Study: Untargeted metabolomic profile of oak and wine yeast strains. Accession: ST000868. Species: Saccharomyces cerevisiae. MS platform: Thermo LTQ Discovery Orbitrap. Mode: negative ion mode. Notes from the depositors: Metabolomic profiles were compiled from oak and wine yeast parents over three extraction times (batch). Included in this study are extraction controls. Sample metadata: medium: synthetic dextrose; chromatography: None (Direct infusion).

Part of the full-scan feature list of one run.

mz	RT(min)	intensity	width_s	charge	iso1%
655.429	0.59	2.0e5	3	-	-
163.880	0.59	1.0e5	6	-	-
196.477	0.59	4.9e4	15	-	-
195.719	0.59	3.4e4	4	-	-
91.040	0.59	2.9e4	9	-	-
655.697	0.60	3.3e5	3	-	-
655.036	0.60	9.7e4	2	-	-
163.826	0.60	6.0e4	3	-	-
72.814	0.60	4.1e4	4	-	-
655.524	0.61	4.6e5	3	-	-
655.569	0.61	3.7e5	2	-	-
163.887	0.61	9.0e4	4	-	-
236.056	0.61	3.3e4	9	-	-
143.035	0.61	2.6e4	3	-	-
326.528	0.62	4.0e4	7	-	-
337.205	0.62	3.7e4	6	-	-
655.878	0.63	3.4e5	5	-	-
326.574	0.63	9.5e4	4	-	-
164.041	0.63	8.0e4	3	-	-
164.001	0.63	6.6e4	3	-	-
72.916	0.63	5.3e4	4	-	-
656.412	0.63	5.1e4	2	-	-
195.714	0.63	4.8e4	5	-	-
72.905	0.63	4.6e4	2	-	-
72.886	0.63	3.9e4	11	-	-
655.953	0.64	3.2e5	5	-	-
164.005	0.64	9.8e4	4	-	-
72.886	0.64	5.2e4	2	-	-
72.872	0.64	4.6e4	14	-	-
115.077	0.64	4.3e4	18	-	-
94.981	0.64	3.5e4	7	-	-
655.469	0.64	5.0e5	5	-	-
205.035	0.64	4.9e4	28	-	-
163.995	0.65	6.2e4	4	-	-
72.892	0.65	5.6e4	3	-	-
72.891	0.65	4.6e4	11	-	-
72.913	0.65	3.8e4	4	-	-
655.992	0.66	4.0e5	4	-	-
655.831	0.66	3.1e5	4	-	-
326.542	0.66	1.7e5	5	-	-
